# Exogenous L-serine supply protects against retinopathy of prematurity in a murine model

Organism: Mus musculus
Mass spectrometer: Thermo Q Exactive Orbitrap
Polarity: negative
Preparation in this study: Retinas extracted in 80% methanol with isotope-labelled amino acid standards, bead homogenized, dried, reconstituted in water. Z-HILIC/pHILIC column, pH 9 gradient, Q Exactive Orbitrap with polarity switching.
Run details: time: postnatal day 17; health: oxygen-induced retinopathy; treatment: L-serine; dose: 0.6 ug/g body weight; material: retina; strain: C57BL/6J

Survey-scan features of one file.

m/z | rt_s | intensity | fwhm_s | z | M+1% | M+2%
87.0439 | 78 | 1.6e4 | 26 | - | - | -
97.0030 | 78 | 1.4e4 | 20 | - | - | -
574.9470 | 78 | 1.3e4 | 5 | - | - | -
127.8959 | 78 | 1.3e4 | 16 | - | - | -
235.9739 | 79 | 1.4e4 | 13 | - | - | -
245.0780 | 79 | 1.3e4 | 27 | - | - | -
207.0873 | 81 | 3.2e4 | 89 | - | - | -
181.0716 | 81 | 2.1e4 | 94 | - | - | -
139.0055 | 81 | 1.6e4 | 47 | - | - | -
145.0141 | 81 | 1.4e4 | 17 | - | - | -
906.1198 | 81 | 1.2e4 | 35 | - | - | -
166.9822 | 82 | 6.1e4 | 153 | - | - | -
215.0672 | 82 | 3.0e4 | 99 | - | - | -
84.0442 | 82 | 3.0e4 | 74 | - | - | -
84.7123 | 82 | 2.1e4 | 33 | - | - | -
158.0583 | 82 | 1.4e4 | 19 | - | - | -
132.0313 | 82 | 1.2e4 | 14 | - | - | -
188.0563 | 83 | 1.0e5 | 143 | - | - | -
108.0553 | 83 | 1.0e5 | 98 | 1 | 15 | -
164.0814 | 83 | 9.1e4 | 189 | - | - | -
158.0708 | 83 | 7.8e4 | 122 | - | - | -
229.0829 | 83 | 6.6e4 | 122 | - | - | -
252.0990 | 83 | 6.0e4 | 98 | - | - | -
178.0607 | 83 | 5.2e4 | 97 | - | - | -
223.0724 | 83 | 5.0e4 | 65 | - | - | -
104.0241 | 83 | 5.0e4 | 69 | - | - | -
164.0562 | 83 | 4.7e4 | 133 | - | - | -
257.1144 | 83 | 4.5e4 | 80 | - | - | -
94.0286 | 83 | 4.4e4 | 98 | - | - | -
226.0721 | 83 | 4.0e4 | 28 | - | - | -
176.0927 | 83 | 3.7e4 | 95 | - | - | -
218.0670 | 83 | 3.3e4 | 87 | - | - | -
141.0654 | 83 | 2.9e4 | 14 | - | - | -
270.1097 | 83 | 2.6e4 | 58 | - | - | -
253.1195 | 83 | 2.5e4 | 48 | - | - | -
135.0378 | 83 | 2.3e4 | 85 | - | - | -
209.0567 | 83 | 1.9e4 | 15 | - | - | -
156.0300 | 83 | 1.7e4 | 10 | - | - | -
261.1093 | 83 | 1.7e4 | 21 | - | - | -
258.9199 | 83 | 1.5e4 | 22 | - | - | -
162.0770 | 85 | 1.0e5 | 94 | - | - | -
191.0923 | 85 | 1.0e5 | 97 | - | - | -
228.0877 | 85 | 9.0e4 | 107 | - | - | -
160.0613 | 85 | 9.0e4 | 122 | - | - | -
135.0661 | 85 | 8.4e4 | 148 | - | - | -
148.0613 | 85 | 8.2e4 | 145 | - | - | -
151.0610 | 85 | 8.1e4 | 147 | - | - | -
120.0189 | 85 | 7.7e4 | 201 | - | - | -
230.1034 | 85 | 6.8e4 | 148 | - | - | -
67.0289 | 85 | 5.0e4 | 29 | - | - | -
193.0716 | 85 | 4.3e4 | 149 | - | - | -
187.0804 | 85 | 4.3e4 | 98 | - | - | -
94.0398 | 85 | 3.8e4 | 123 | - | - | -
266.1148 | 85 | 3.4e4 | 36 | - | - | -
240.0878 | 85 | 3.4e4 | 81 | - | - | -
188.0814 | 85 | 3.1e4 | 75 | - | - | -
192.0876 | 85 | 2.9e4 | 86 | - | - | -
185.0566 | 85 | 2.7e4 | 20 | - | - | -
141.0192 | 85 | 2.4e4 | 77 | - | - | -
280.0940 | 85 | 2.3e4 | 10 | - | - | -
96.0442 | 85 | 2.2e4 | 50 | - | - | -
217.1081 | 85 | 2.2e4 | 98 | - | - | -
245.1143 | 85 | 2.2e4 | 45 | - | - | -
78.3852 | 85 | 2.1e4 | 51 | - | - | -
189.0403 | 85 | 2.0e4 | 61 | - | - | -
132.0296 | 85 | 1.9e4 | 53 | - | - | -
143.0811 | 85 | 1.9e4 | 41 | - | - | -
100.6817 | 85 | 1.5e4 | 53 | - | - | -
96.0190 | 86 | 2.1e4 | 100 | - | - | -
305.1258 | 86 | 1.9e4 | 18 | - | - | -
254.1035 | 86 | 1.8e4 | 33 | - | - | -
226.0914 | 86 | 1.7e4 | 46 | - | - | -
72.0078 | 86 | 1.5e4 | 19 | - | - | -
277.0005 | 86 | 1.4e4 | 15 | - | - | -
154.0396 | 86 | 1.2e4 | 11 | - | - | -
226.5330 | 86 | 1.1e4 | 11 | - | - | -
134.9716 | 87 | 1.9e4 | 45 | - | - | -
100.9843 | 87 | 1.6e4 | 10 | - | - | -
313.1743 | 87 | 1.3e4 | 19 | - | - | -
169.0504 | 89 | 8.8e4 | 99 | - | - | -
146.0538 | 89 | 6.8e4 | 189 | - | - | -
84.0191 | 89 | 6.4e4 | 155 | - | - | -
176.0562 | 89 | 6.1e4 | 148 | - | - | -
201.0879 | 89 | 6.0e4 | 75 | - | - | -
127.0498 | 89 | 5.7e4 | 159 | - | - | -
170.0457 | 89 | 5.6e4 | 75 | - | - | -
197.0818 | 89 | 4.9e4 | 123 | - | - | -
125.0706 | 89 | 3.7e4 | 91 | - | - | -
195.0661 | 89 | 3.6e4 | 14 | - | - | -
139.0610 | 89 | 3.3e4 | 47 | - | - | -
232.0826 | 89 | 3.2e4 | 75 | - | - | -
199.0804 | 89 | 3.1e4 | 85 | - | - | -
236.0929 | 89 | 2.8e4 | 12 | - | - | -
244.0827 | 89 | 2.7e4 | 28 | - | - | -
168.0763 | 89 | 2.6e4 | 88 | - | - | -
96.0316 | 89 | 2.5e4 | 28 | - | - | -
203.0672 | 89 | 2.4e4 | 86 | - | - | -
234.0983 | 89 | 2.4e4 | 77 | - | - | -
188.0644 | 89 | 2.3e4 | 19 | - | - | -
281.1144 | 89 | 2.2e4 | 77 | - | - | -
202.1083 | 89 | 2.0e4 | 11 | - | - | -
148.0865 | 89 | 2.0e4 | 59 | - | - | -
235.0725 | 89 | 1.9e4 | 44 | - | - | -
259.0937 | 89 | 1.8e4 | 87 | - | - | -
213.0961 | 89 | 1.8e4 | 10 | - | - | -
231.0874 | 89 | 1.7e4 | 11 | - | - | -
258.0984 | 89 | 1.7e4 | 41 | - | - | -
171.0297 | 89 | 1.7e4 | 32 | - | - | -
161.0534 | 89 | 1.6e4 | 15 | - | - | -
201.0960 | 89 | 1.6e4 | 11 | - | - | -
271.1302 | 89 | 1.6e4 | 31 | - | - | -
162.0851 | 89 | 1.5e4 | 8 | - | - | -
192.0957 | 89 | 1.5e4 | 10 | - | - | -
150.0487 | 89 | 1.5e4 | 57 | - | - | -
244.0938 | 89 | 1.5e4 | 21 | - | - | -
205.0911 | 89 | 1.4e4 | 10 | - | - | -
276.0992 | 89 | 1.4e4 | 12 | - | - | -
78.3543 | 89 | 1.4e4 | 30 | - | - | -
238.1085 | 89 | 1.3e4 | 7 | - | - | -
229.1081 | 89 | 1.1e4 | 23 | - | - | -
574.9838 | 89 | 1.1e4 | 8 | - | - | -
69.0081 | 90 | 6.2e4 | 90 | - | - | -
187.0722 | 90 | 6.2e4 | 145 | - | - | -
83.0100 | 90 | 2.0e4 | 65 | - | - | -
125.0535 | 90 | 2.0e4 | 44 | - | - | -
88.4902 | 90 | 2.0e4 | 66 | - | - | -
115.5783 | 90 | 1.6e4 | 30 | - | - | -
233.1032 | 90 | 1.4e4 | 14 | - | - | -
120.0314 | 90 | 1.3e4 | 20 | - | - | -
247.0936 | 90 | 1.3e4 | 22 | - | - | -
69.8918 | 90 | 1.2e4 | 32 | - | - | -
267.0988 | 91 | 2.8e4 | 99 | - | - | -
96.9835 | 91 | 2.4e4 | 36 | - | - | -
100.6815 | 91 | 1.9e4 | 74 | - | - | -
178.0971 | 91 | 1.9e4 | 106 | - | - | -
88.4909 | 91 | 1.3e4 | 14 | - | - | -
178.9823 | 93 | 1.7e4 | 32 | - | - | -
254.2195 | 93 | 1.6e4 | 27 | - | - | -
137.0261 | 93 | 1.3e4 | 14 | - | - | -
108.0463 | 94 | 1.3e4 | 18 | - | - | -
211.0804 | 100 | 1.4e4 | 45 | - | - | -
106.0588 | 101 | 7.2e4 | 8 | - | - | -
164.0450 | 101 | 6.0e4 | 149 | - | - | -
179.0559 | 101 | 5.1e4 | 98 | - | - | -
110.0233 | 101 | 3.1e4 | 24 | - | - | -
135.0185 | 101 | 2.8e4 | 19 | - | - | -
149.0341 | 101 | 2.6e4 | 24 | - | - | -
93.0196 | 101 | 2.2e4 | 12 | - | - | -
153.0290 | 101 | 1.8e4 | 33 | - | - | -
182.0557 | 101 | 1.7e4 | 14 | - | - | -
153.0766 | 101 | 1.2e4 | 12 | - | - | -
93.0082 | 102 | 8.8e4 | 149 | - | - | -
200.0563 | 102 | 6.3e4 | 148 | - | - | -
191.0559 | 102 | 4.9e4 | 110 | - | - | -
203.0560 | 102 | 2.6e4 | 42 | - | - | -
85.0030 | 102 | 1.5e4 | 37 | - | - | -
109.0186 | 102 | 1.4e4 | 149 | - | - | -
684.2680 | 102 | 1.2e4 | 7 | - | - | -
135.0549 | 104 | 1.0e5 | 188 | - | - | -
255.0987 | 104 | 6.6e4 | 95 | - | - | -
182.0457 | 104 | 6.4e4 | 96 | - | - | -
199.0611 | 104 | 5.9e4 | 37 | - | - | -
159.0297 | 104 | 5.6e4 | 148 | - | - | -
172.0502 | 104 | 5.0e4 | 11 | - | - | -
215.0924 | 104 | 3.7e4 | 123 | - | - | -
129.0443 | 104 | 2.9e4 | 26 | - | - | -
141.0191 | 104 | 2.8e4 | 8 | - | - | -
208.0614 | 104 | 2.6e4 | 15 | - | - | -
279.1099 | 104 | 2.2e4 | 45 | - | - | -
156.0300 | 104 | 1.9e4 | 9 | - | - | -
228.0990 | 104 | 1.9e4 | 112 | - | - | -
144.0188 | 104 | 1.9e4 | 50 | - | - | -
280.0940 | 104 | 1.8e4 | 25 | - | - | -
221.8862 | 104 | 1.7e4 | 8 | - | - | -
211.0611 | 104 | 1.6e4 | 9 | - | - | -
263.1040 | 104 | 1.6e4 | 18 | - | - | -
105.0319 | 104 | 1.6e4 | 26 | - | - | -
143.0474 | 104 | 1.6e4 | 14 | - | - | -
231.0874 | 104 | 1.5e4 | 9 | - | - | -
236.0928 | 104 | 1.5e4 | 11 | - | - | -
203.1036 | 104 | 1.4e4 | 20 | - | - | -
127.0134 | 104 | 1.2e4 | 12 | - | - | -
83.0378 | 104 | 1.2e4 | 11 | - | - | -
268.0941 | 105 | 2.4e4 | 97 | - | - | -
253.1194 | 105 | 2.2e4 | 64 | - | - | -
188.0644 | 105 | 1.3e4 | 16 | - | - | -
248.0778 | 105 | 1.3e4 | 13 | - | - | -
107.9327 | 106 | 2.8e4 | 101 | - | - | -
100.9843 | 106 | 1.4e4 | 37 | - | - | -
574.9802 | 106 | 1.4e4 | 7 | - | - | -
157.3153 | 106 | 1.3e4 | 24 | - | - | -
195.0873 | 106 | 1.3e4 | 44 | - | - | -
128.0338 | 107 | 1.5e4 | 26 | - | - | -
290.1147 | 107 | 1.4e4 | 13 | - | - | -
183.0297 | 107 | 1.3e4 | 29 | - | - | -
238.0721 | 107 | 1.3e4 | 9 | - | - | -
107.0549 | 109 | 4.3e4 | 30 | - | - | -
221.8872 | 109 | 2.0e4 | 12 | - | - | -
204.0512 | 109 | 1.4e4 | 16 | - | - | -
134.0457 | 110 | 3.4e4 | 17 | - | - | -
194.0556 | 110 | 1.8e4 | 12 | - | - | -
69.9182 | 110 | 1.3e4 | 25 | - | - | -
93.0193 | 110 | 1.3e4 | 35 | - | - | -
150.9963 | 114 | 1.5e4 | 70 | - | - | -
256.1191 | 114 | 1.2e4 | 5 | - | - | -
221.8877 | 115 | 1.4e4 | 8 | - | - | -
82.9528 | 115 | 1.4e4 | 20 | - | - | -
277.1434 | 115 | 1.2e4 | 17 | - | - | -
213.0960 | 118 | 1.4e4 | 5 | - | - | -
271.0938 | 118 | 1.3e4 | 12 | - | - | -
129.0318 | 118 | 1.2e4 | 28 | - | - | -
204.9989 | 119 | 2.9e4 | 55 | - | - | -
85.0394 | 119 | 1.7e4 | 49 | - | - | -
183.0101 | 119 | 1.4e4 | 38 | - | - | -
221.1031 | 119 | 1.2e4 | 13 | - | - | -
235.9522 | 119 | 1.2e4 | 17 | - | - | -
107.0150 | 121 | 3.9e4 | 16 | - | - | -
242.0782 | 121 | 1.2e4 | 14 | - | - | -
84.7124 | 122 | 1.6e4 | 16 | - | - | -
254.1148 | 122 | 1.5e4 | 66 | - | - | -
280.1303 | 122 | 1.5e4 | 18 | - | - | -
231.0874 | 122 | 1.2e4 | 10 | - | - | -
161.0535 | 122 | 1.2e4 | 18 | - | - | -
134.0453 | 124 | 3.5e4 | 8 | - | - | -
94.9960 | 124 | 2.5e4 | 31 | - | - | -
207.0107 | 124 | 2.1e4 | 126 | - | - | -
279.1100 | 126 | 1.5e4 | 14 | - | - | -
157.3150 | 126 | 1.4e4 | 20 | - | - | -
827.9668 | 126 | 1.4e4 | 8 | - | - | -
258.1096 | 126 | 1.3e4 | 10 | - | - | -
574.9772 | 126 | 1.2e4 | 8 | - | - | -
106.0194 | 127 | 1.0e5 | 7 | - | - | -
121.0029 | 127 | 1.6e4 | 47 | - | - | -
163.1113 | 127 | 1.4e4 | 42 | - | - | -
103.0288 | 128 | 1.8e4 | 27 | - | - | -
221.8898 | 128 | 1.6e4 | 13 | - | - | -
139.0055 | 128 | 1.5e4 | 8 | - | - | -
158.0583 | 128 | 1.4e4 | 41 | - | - | -
188.0645 | 128 | 1.4e4 | 9 | - | - | -
254.2193 | 128 | 1.3e4 | 22 | - | - | -
103.0387 | 128 | 1.3e4 | 17 | - | - | -
83.0374 | 130 | 1.6e4 | 37 | - | - | -
327.1895 | 130 | 1.4e4 | 13 | - | - | -
906.1297 | 130 | 1.2e4 | 47 | - | - | -
78.3863 | 131 | 1.3e4 | 13 | - | - | -
163.0498 | 132 | 1.2e4 | 10 | - | - | -
134.0458 | 134 | 3.4e4 | 17 | - | - | -
246.0984 | 135 | 3.4e4 | 7 | - | - | -
94.9628 | 135 | 2.2e4 | 31 | - | - | -
202.1084 | 135 | 1.7e4 | 24 | - | - | -
258.0984 | 135 | 1.7e4 | 31 | - | - | -
265.1195 | 135 | 1.6e4 | 31 | - | - | -
574.9596 | 135 | 1.6e4 | 8 | - | - | -
294.1097 | 135 | 1.5e4 | 43 | - | - | -
252.0878 | 135 | 1.4e4 | 14 | - | - | -
231.0873 | 135 | 1.4e4 | 13 | - | - | -
153.0767 | 135 | 1.3e4 | 21 | - | - | -
256.9599 | 135 | 1.3e4 | 25 | - | - | -
145.0393 | 135 | 1.2e4 | 5 | - | - | -
149.0704 | 136 | 2.7e4 | 13 | - | - | -
221.1031 | 136 | 1.3e4 | 32 | - | - | -
137.0259 | 138 | 1.3e4 | 7 | - | - | -
139.0056 | 139 | 1.5e4 | 22 | - | - | -
233.9833 | 139 | 1.3e4 | 18 | - | - | -
107.0550 | 140 | 4.1e4 | 13 | - | - | -
125.0535 | 141 | 1.6e4 | 36 | - | - | -
134.9716 | 141 | 1.4e4 | 26 | - | - | -
135.0297 | 143 | 6.7e4 | 25 | - | - | -
185.0647 | 143 | 1.8e4 | 34 | - | - | -
96.0190 | 143 | 1.7e4 | 39 | - | - | -
239.0674 | 143 | 1.6e4 | 43 | - | - | -
148.0865 | 143 | 1.4e4 | 21 | - | - | -
233.9230 | 143 | 1.3e4 | 74 | - | - | -
139.0691 | 143 | 1.2e4 | 13 | - | - | -
106.0591 | 144 | 7.1e4 | 7 | - | - | -
107.0148 | 144 | 3.8e4 | 18 | - | - | -
94.0034 | 144 | 2.0e4 | 37 | - | - | -
83.0101 | 144 | 1.7e4 | 22 | - | - | -
279.1101 | 144 | 1.6e4 | 20 | - | - | -
162.0406 | 144 | 1.3e4 | 20 | - | - | -
127.0133 | 144 | 1.1e4 | 13 | - | - | -
78.3863 | 145 | 1.7e4 | 13 | - | - | -
201.0961 | 145 | 1.4e4 | 18 | - | - | -
217.0911 | 145 | 1.4e4 | 37 | - | - | -
120.0316 | 145 | 1.2e4 | 14 | - | - | -
211.0804 | 148 | 1.4e4 | 18 | - | - | -
258.9198 | 148 | 1.4e4 | 52 | - | - | -
107.0551 | 149 | 3.4e4 | 12 | - | - | -
134.0457 | 151 | 3.2e4 | 10 | - | - | -
313.1740 | 151 | 1.3e4 | 17 | - | - | -
323.1674 | 151 | 1.2e4 | 20 | - | - | -
217.8344 | 151 | 1.2e4 | 21 | - | - | -
137.0260 | 152 | 1.2e4 | 10 | - | - | -
214.8314 | 153 | 1.8e4 | 45 | - | - | -
82.0479 | 153 | 1.4e4 | 8 | - | - | -
178.9823 | 153 | 1.2e4 | 21 | - | - | -
296.1253 | 155 | 1.7e4 | 30 | - | - | -
228.0990 | 155 | 1.5e4 | 18 | - | - | -
227.0924 | 155 | 1.5e4 | 33 | - | - | -
273.1095 | 155 | 1.3e4 | 13 | - | - | -
129.0906 | 155 | 1.2e4 | 22 | - | - | -
134.0456 | 156 | 2.5e4 | 12 | - | - | -
327.1899 | 156 | 1.5e4 | 18 | - | - | -
82.9529 | 156 | 1.3e4 | 32 | - | - | -
150.9963 | 157 | 1.2e4 | 11 | - | - | -
865.5003 | 159 | 3.1e4 | 8 | - | - | -
107.0548 | 160 | 4.0e4 | 7 | - | - | -
94.9960 | 160 | 2.3e4 | 21 | - | - | -
906.5266 | 161 | 8.8e4 | 13 | 1 | 62 | -
106.0587 | 161 | 8.6e4 | 11 | - | - | -
123.0298 | 161 | 3.0e4 | 16 | - | - | -
83.0431 | 161 | 1.2e4 | 12 | - | - | -
747.5164 | 163 | 6.0e4 | 8 | - | - | -
264.6407 | 163 | 5.7e4 | 12 | - | - | -
194.8671 | 163 | 4.2e4 | 28 | - | - | -
883.5311 | 164 | 6.5e4 | 17 | - | - | -
810.5277 | 164 | 6.4e4 | 15 | - | - | -
272.6379 | 165 | 7.9e4 | 4 | - | - | -
84.7106 | 165 | 6.6e4 | 11 | - | - | -
266.3491 | 167 | 9.6e4 | 10 | - | - | -
134.0426 | 167 | 9.6e4 | 10 | - | - | -
69.9175 | 167 | 8.8e4 | 10 | - | - | -
462.3075 | 167 | 8.7e4 | 11 | - | - | -
353.9572 | 167 | 8.3e4 | 13 | - | - | -
78.3842 | 167 | 7.2e4 | 11 | - | - | -
301.1047 | 167 | 6.9e4 | 6 | - | - | -
205.8658 | 167 | 6.1e4 | 17 | - | - | -
279.6702 | 167 | 5.7e4 | 13 | - | - | -
88.8877 | 167 | 5.3e4 | 11 | - | - | -
100.6808 | 167 | 5.3e4 | 11 | - | - | -
84.2420 | 167 | 5.3e4 | 11 | - | - | -
82.7746 | 167 | 5.2e4 | 11 | - | - | -
79.5602 | 167 | 5.2e4 | 11 | - | - | -
906.1177 | 167 | 4.9e4 | 19 | - | - | -
84.5484 | 167 | 4.9e4 | 13 | - | - | -
86.8510 | 167 | 4.9e4 | 12 | - | - | -
187.2167 | 167 | 4.7e4 | 13 | - | - | -
69.9436 | 167 | 4.5e4 | 10 | - | - | -
82.5683 | 167 | 4.3e4 | 13 | - | - | -
89.8161 | 167 | 4.3e4 | 11 | - | - | -
125.8977 | 167 | 4.2e4 | 6 | - | - | -
748.5242 | 167 | 4.0e4 | 26 | - | - | -
464.2320 | 167 | 3.7e4 | 11 | - | - | -
100.6365 | 167 | 3.4e4 | 9 | - | - | -
107.9327 | 167 | 3.3e4 | 49 | - | - | -
69.0346 | 167 | 2.9e4 | 15 | - | - | -
69.9177 | 169 | 1.0e5 | 9 | - | - | -
100.6816 | 169 | 9.8e4 | 7 | - | - | -
134.0437 | 169 | 9.5e4 | 11 | - | - | -
126.9690 | 169 | 9.0e4 | 383 | - | - | -
115.5782 | 169 | 8.8e4 | 10 | - | - | -
827.9609 | 169 | 8.3e4 | 7 | - | - | -
402.2053 | 169 | 8.3e4 | 11 | - | - | -
95.9491 | 169 | 7.7e4 | 13 | - | - | -
157.3142 | 169 | 7.3e4 | 10 | - | - | -
265.4599 | 169 | 7.3e4 | 11 | - | - | -
187.2181 | 169 | 6.8e4 | 12 | - | - | -
263.9641 | 169 | 6.8e4 | 7 | - | - | -
87.2975 | 169 | 6.6e4 | 10 | - | - | -
69.8915 | 169 | 6.5e4 | 10 | - | - | -
629.2502 | 169 | 6.1e4 | 9 | - | - | -
179.0363 | 169 | 6.0e4 | 7 | - | - | -
78.3545 | 169 | 5.7e4 | 11 | - | - | -
426.2161 | 169 | 5.4e4 | 11 | - | - | -
88.4885 | 169 | 5.1e4 | 11 | - | - | -
87.7473 | 169 | 4.9e4 | 14 | - | - | -
86.1878 | 169 | 4.7e4 | 13 | - | - | -
83.3987 | 169 | 4.7e4 | 10 | - | - | -
92.6897 | 169 | 4.6e4 | 13 | - | - | -
416.7596 | 169 | 4.5e4 | 17 | - | - | -
120.0151 | 169 | 4.4e4 | 42 | - | - | -
82.9817 | 169 | 4.0e4 | 13 | - | - | -
185.0455 | 169 | 4.0e4 | 43 | - | - | -
195.0662 | 169 | 3.7e4 | 26 | - | - | -
95.0602 | 169 | 3.6e4 | 72 | - | - | -
80.5444 | 169 | 3.6e4 | 11 | - | - | -
115.5229 | 169 | 3.6e4 | 9 | - | - | -
403.2007 | 171 | 9.4e4 | 11 | - | - | -
157.3159 | 171 | 9.0e4 | 10 | - | - | -
462.3151 | 171 | 8.8e4 | 13 | - | - | -
88.4901 | 171 | 8.8e4 | 11 | - | - | -
98.9545 | 171 | 7.5e4 | 11 | - | - | -
78.3855 | 171 | 7.2e4 | 16 | - | - | -
385.1903 | 171 | 7.1e4 | 10 | - | - | -
264.8338 | 171 | 7.0e4 | 10 | - | - | -
279.6724 | 171 | 6.8e4 | 6 | - | - | -
197.9658 | 171 | 6.7e4 | 21 | - | - | -
78.3545 | 171 | 6.7e4 | 9 | - | - | -
115.0288 | 171 | 6.5e4 | 15 | - | - | -
91.7170 | 171 | 6.4e4 | 10 | - | - | -
78.3865 | 171 | 6.2e4 | 13 | - | - | -
92.0322 | 171 | 6.0e4 | 22 | - | - | -
115.5794 | 171 | 5.8e4 | 11 | - | - | -
85.7496 | 171 | 5.4e4 | 9 | - | - | -
629.2627 | 171 | 5.4e4 | 13 | - | - | -
176.0451 | 171 | 5.0e4 | 12 | - | - | -
158.0538 | 171 | 4.9e4 | 34 | - | - | -
78.3858 | 171 | 4.7e4 | 18 | - | - | -
165.0206 | 171 | 4.7e4 | 10 | - | - | -
226.5329 | 171 | 4.5e4 | 17 | - | - | -
